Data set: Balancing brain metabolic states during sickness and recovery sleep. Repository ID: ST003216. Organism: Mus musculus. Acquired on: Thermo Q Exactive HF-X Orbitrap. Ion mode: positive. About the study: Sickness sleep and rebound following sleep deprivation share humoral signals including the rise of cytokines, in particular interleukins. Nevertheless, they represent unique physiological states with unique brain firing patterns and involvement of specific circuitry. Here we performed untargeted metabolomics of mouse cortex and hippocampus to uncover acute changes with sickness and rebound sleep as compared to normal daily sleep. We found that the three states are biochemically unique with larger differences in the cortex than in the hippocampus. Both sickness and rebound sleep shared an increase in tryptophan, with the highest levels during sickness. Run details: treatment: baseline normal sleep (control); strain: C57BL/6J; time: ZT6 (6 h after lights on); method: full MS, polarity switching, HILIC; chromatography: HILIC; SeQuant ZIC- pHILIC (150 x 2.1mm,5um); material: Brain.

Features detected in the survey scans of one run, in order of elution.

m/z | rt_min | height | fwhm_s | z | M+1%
103.0866 | 4.19 | 3.1e5 | 7 | - | -
76.0393 | 4.19 | 1.7e5 | 5 | - | -
320.2427 | 4.21 | 3.8e5 | 13 | - | -
136.0618 | 4.21 | 2.4e5 | 17 | - | -
212.0697 | 4.23 | 3.1e5 | 30 | - | -
142.1227 | 4.23 | 1.3e5 | 14 | - | -
122.0811 | 4.25 | 1.3e6 | 49 | - | -
136.0216 | 4.25 | 1.3e6 | 103 | - | -
320.1448 | 4.27 | 1.2e5 | 6 | - | -
289.2482 | 4.29 | 3.6e5 | 13 | - | -
184.1696 | 4.29 | 3.3e5 | 11 | - | -
421.0727 | 4.29 | 1.6e5 | 13 | - | -
258.1697 | 4.33 | 6.3e5 | 11 | 1 | 13
212.1194 | 4.33 | 3.4e5 | 19 | - | -
276.1803 | 4.35 | 3.6e5 | 10 | - | -
343.0956 | 4.35 | 1.5e5 | 13 | - | -
179.0927 | 4.35 | 1.4e5 | 9 | - | -
85.0760 | 4.36 | 1.6e6 | 7 | - | -
133.1012 | 4.36 | 1.5e5 | 94 | - | -
199.0365 | 4.38 | 1.4e6 | 15 | - | -
73.0760 | 4.38 | 5.8e5 | 9 | - | -
420.1623 | 4.38 | 4.0e5 | 16 | - | -
87.0553 | 4.38 | 2.2e5 | 24 | - | -
124.0884 | 4.40 | 2.0e5 | 10 | - | -
235.0802 | 4.40 | 1.3e5 | 36 | - | -
282.2788 | 4.40 | 1.3e5 | 88 | - | -
339.0812 | 4.42 | 3.4e5 | 18 | - | -
98.0713 | 4.44 | 1.8e6 | 5 | - | -
112.0869 | 4.44 | 9.2e5 | 5 | - | -
110.0712 | 4.44 | 8.0e5 | 8 | - | -
122.0712 | 4.44 | 6.2e5 | 5 | - | -
126.1025 | 4.44 | 5.1e5 | 14 | - | -
212.0901 | 4.44 | 3.9e5 | 16 | - | -
97.0760 | 4.44 | 3.9e5 | 20 | - | -
163.0977 | 4.44 | 2.8e5 | 9 | - | -
136.0869 | 4.44 | 2.8e5 | 7 | - | -
149.0822 | 4.44 | 2.2e5 | 11 | - | -
138.1025 | 4.44 | 2.1e5 | 12 | - | -
185.1172 | 4.44 | 1.9e5 | 93 | - | -
330.1695 | 4.44 | 1.7e5 | 34 | - | -
165.0771 | 4.44 | 1.3e5 | 6 | - | -
207.1742 | 4.44 | 1.3e5 | 20 | - | -
135.1015 | 4.46 | 3.4e6 | 15 | - | -
123.1168 | 4.46 | 9.2e5 | 17 | - | -
257.0844 | 4.46 | 4.0e5 | 18 | - | -
461.1583 | 4.46 | 2.3e5 | 12 | - | -
263.0362 | 4.46 | 1.8e5 | 11 | - | -
401.1434 | 4.46 | 1.6e5 | 14 | - | -
237.1136 | 4.46 | 1.5e5 | 6 | - | -
239.1058 | 4.46 | 1.3e5 | 16 | - | -
258.0808 | 4.48 | 1.5e6 | 14 | - | -
212.0984 | 4.48 | 7.4e5 | 5 | - | -
254.1402 | 4.48 | 2.6e5 | 10 | - | -
212.1211 | 4.48 | 2.4e5 | 9 | - | -
166.1437 | 4.48 | 2.0e5 | 185 | - | -
212.1051 | 4.48 | 1.6e5 | 15 | - | -
488.1764 | 4.48 | 1.5e5 | 9 | - | -
160.0968 | 4.50 | 3.1e6 | 7 | - | -
83.0603 | 4.50 | 1.9e6 | 23 | - | -
402.1399 | 4.50 | 2.9e5 | 14 | - | -
115.0866 | 4.50 | 2.5e5 | 9 | - | -
349.0922 | 4.50 | 1.9e5 | 10 | - | -
214.6956 | 4.50 | 1.7e5 | 19 | - | -
130.0974 | 4.50 | 1.5e5 | 17 | - | -
136.0631 | 4.50 | 1.2e5 | 20 | - | -
104.1069 | 4.52 | 6.4e5 | 12 | - | -
527.2659 | 4.52 | 2.6e5 | 25 | - | -
218.0821 | 4.52 | 1.8e5 | 11 | - | -
157.0859 | 4.52 | 1.8e5 | 43 | - | -
130.0651 | 4.52 | 1.5e5 | 24 | - | -
174.1600 | 4.52 | 1.2e5 | 10 | - | -
445.1641 | 4.53 | 3.2e5 | 30 | - | -
376.2325 | 4.53 | 1.5e5 | 17 | - | -
124.0757 | 4.53 | 1.4e5 | 10 | - | -
149.0252 | 4.53 | 1.3e5 | 13 | - | -
384.2029 | 4.55 | 3.4e6 | 26 | 1 | 17
101.0706 | 4.55 | 7.1e5 | 9 | - | -
528.2619 | 4.55 | 4.4e5 | 26 | - | -
441.2290 | 4.55 | 2.3e5 | 18 | - | -
113.0403 | 4.55 | 2.1e5 | 15 | - | -
225.1312 | 4.55 | 1.3e5 | 50 | - | -
125.1001 | 4.55 | 1.3e5 | 28 | - | -
342.2633 | 4.57 | 9.6e5 | 21 | 1 | 23
383.2065 | 4.57 | 8.3e5 | 26 | - | -
447.1807 | 4.57 | 5.1e5 | 21 | - | -
304.1250 | 4.57 | 4.9e5 | 19 | - | -
481.3993 | 4.57 | 3.7e5 | 23 | 1 | 46
426.2023 | 4.57 | 2.6e5 | 20 | - | -
656.2516 | 4.57 | 2.1e5 | 10 | - | -
160.1331 | 4.57 | 1.7e5 | 37 | - | -
423.2060 | 4.57 | 1.5e5 | 10 | - | -
298.1736 | 4.57 | 1.4e5 | 16 | - | -
281.1780 | 4.57 | 1.4e5 | 17 | - | -
127.0560 | 4.57 | 1.3e5 | 18 | - | -
139.0850 | 4.59 | 2.0e6 | 20 | - | -
137.0670 | 4.59 | 9.3e5 | 10 | - | -
137.0718 | 4.59 | 5.7e5 | 6 | - | -
424.1857 | 4.59 | 4.6e5 | 26 | - | -
101.0676 | 4.59 | 3.2e5 | 6 | - | -
446.1844 | 4.59 | 2.9e5 | 20 | - | -
137.1099 | 4.59 | 2.7e5 | 18 | - | -
121.0744 | 4.59 | 2.3e5 | 18 | - | -
137.0737 | 4.59 | 2.1e5 | 28 | - | -
634.2698 | 4.59 | 2.0e5 | 8 | - | -
261.1207 | 4.59 | 1.6e5 | 43 | - | -
582.2578 | 4.59 | 1.5e5 | 18 | - | -
120.0655 | 4.59 | 1.5e5 | 45 | - | -
167.1008 | 4.59 | 1.5e5 | 34 | - | -
137.0937 | 4.61 | 1.6e6 | 7 | 1 | 7
85.0760 | 4.61 | 6.1e5 | 4 | - | -
154.1108 | 4.61 | 5.6e5 | 15 | - | -
137.0895 | 4.61 | 3.1e5 | 11 | - | -
186.0931 | 4.61 | 2.8e5 | 20 | - | -
133.0859 | 4.61 | 1.4e5 | 82 | - | -
135.1167 | 4.61 | 1.4e5 | 70 | - | -
128.0705 | 4.61 | 1.4e5 | 10 | - | -
176.9712 | 4.61 | 1.3e5 | 12 | - | -
263.1293 | 4.63 | 3.4e6 | 20 | 1 | 13
425.1988 | 4.63 | 1.8e6 | 19 | - | -
297.1700 | 4.63 | 1.5e6 | 21 | - | -
119.0716 | 4.63 | 1.1e6 | 7 | - | -
424.2025 | 4.63 | 9.2e5 | 20 | 1 | 12
262.1330 | 4.63 | 7.5e5 | 21 | - | -
319.0957 | 4.63 | 4.8e5 | 18 | - | -
356.1538 | 4.63 | 4.2e5 | 20 | - | -
583.2542 | 4.63 | 3.4e5 | 15 | - | -
136.0636 | 4.63 | 3.1e5 | 12 | - | -
405.1717 | 4.63 | 2.6e5 | 21 | - | -
514.2094 | 4.63 | 2.1e5 | 19 | - | -
70.2843 | 4.63 | 2.0e5 | 20 | - | -
214.1119 | 4.63 | 1.5e5 | 23 | - | -
417.1149 | 4.63 | 1.5e5 | 34 | - | -
241.0642 | 4.63 | 1.5e5 | 4 | - | -
104.0791 | 4.63 | 1.2e5 | 68 | - | -
147.1014 | 4.63 | 1.2e5 | 62 | - | -
102.0656 | 4.63 | 1.2e5 | 13 | - | -
423.1822 | 4.65 | 2.7e6 | 27 | - | -
302.1253 | 4.65 | 1.1e6 | 18 | 1 | 9
451.2450 | 4.65 | 3.8e5 | 21 | - | -
240.1441 | 4.65 | 2.3e5 | 10 | - | -
101.0520 | 4.65 | 2.3e5 | 6 | - | -
181.1223 | 4.65 | 1.8e5 | 139 | - | -
121.0284 | 4.65 | 1.8e5 | 133 | - | -
136.6151 | 4.65 | 1.7e5 | 18 | - | -
89.0596 | 4.67 | 1.2e6 | 24 | - | -
112.0756 | 4.67 | 1.0e6 | 23 | - | -
442.2254 | 4.67 | 3.7e5 | 20 | - | -
277.1254 | 4.67 | 2.8e5 | 16 | - | -
244.1225 | 4.67 | 2.7e5 | 19 | - | -
70.2837 | 4.67 | 2.4e5 | 23 | - | -
281.1302 | 4.67 | 2.0e5 | 6 | - | -
383.1981 | 4.67 | 1.8e5 | 15 | - | -
137.5487 | 4.67 | 1.6e5 | 20 | - | -
209.1536 | 4.67 | 1.4e5 | 78 | - | -
228.2320 | 4.68 | 2.6e6 | 23 | 1 | 16
80.0494 | 4.68 | 1.6e6 | 25 | 1 | 6
82.0651 | 4.68 | 1.2e6 | 19 | 1 | 8
299.1697 | 4.68 | 6.5e5 | 20 | - | -
215.1084 | 4.68 | 5.9e5 | 21 | - | -
425.1779 | 4.68 | 3.2e5 | 23 | - | -
283.1439 | 4.68 | 3.2e5 | 24 | - | -
125.0362 | 4.68 | 2.9e5 | 21 | - | -
203.0912 | 4.68 | 2.3e5 | 26 | - | -
143.0813 | 4.68 | 2.1e5 | 16 | - | -
178.1072 | 4.68 | 1.6e5 | 18 | - | -
355.1578 | 4.68 | 1.5e5 | 18 | - | -
375.2121 | 4.68 | 1.2e5 | 15 | - | -
137.0680 | 4.70 | 1.6e6 | 15 | - | -
137.0948 | 4.70 | 8.2e5 | 4 | - | -
245.1188 | 4.70 | 8.0e5 | 20 | - | -
85.0760 | 4.70 | 7.9e5 | 4 | - | -
197.1130 | 4.70 | 5.3e5 | 25 | - | -
281.1469 | 4.70 | 4.4e5 | 15 | - | -
154.1112 | 4.70 | 4.1e5 | 18 | - | -
154.0915 | 4.70 | 3.9e5 | 15 | - | -
103.0865 | 4.70 | 3.6e5 | 4 | - | -
119.0726 | 4.70 | 3.4e5 | 19 | - | -
119.0595 | 4.70 | 2.9e5 | 8 | - | -
96.0807 | 4.70 | 1.8e5 | 21 | - | -
124.0757 | 4.70 | 1.7e5 | 20 | - | -
306.1808 | 4.70 | 1.6e5 | 50 | - | -
125.0839 | 4.70 | 1.6e5 | 33 | - | -
105.0698 | 4.70 | 1.5e5 | 48 | - | -
269.0951 | 4.70 | 1.5e5 | 10 | - | -
88.1120 | 4.70 | 1.4e5 | 14 | - | -
255.1435 | 4.72 | 2.5e6 | 20 | 1 | 10
142.0862 | 4.72 | 2.6e5 | 98 | - | -
154.0974 | 4.72 | 1.5e5 | 11 | - | -
83.0428 | 4.72 | 1.4e5 | 21 | - | -
101.0708 | 4.74 | 7.0e5 | 8 | - | -
456.2455 | 4.74 | 4.0e5 | 19 | - | -
119.0670 | 4.74 | 1.8e5 | 21 | - | -
455.2492 | 4.74 | 1.2e5 | 15 | - | -
137.0689 | 4.76 | 5.3e5 | 8 | - | -
139.1117 | 4.76 | 3.4e5 | 175 | - | -
211.1692 | 4.76 | 1.7e5 | 101 | - | -
300.2012 | 4.76 | 1.5e5 | 68 | - | -
137.0842 | 4.78 | 1.5e6 | 15 | - | -
135.1515 | 4.78 | 2.4e5 | 16 | - | -
175.1097 | 4.78 | 2.1e5 | 15 | - | -
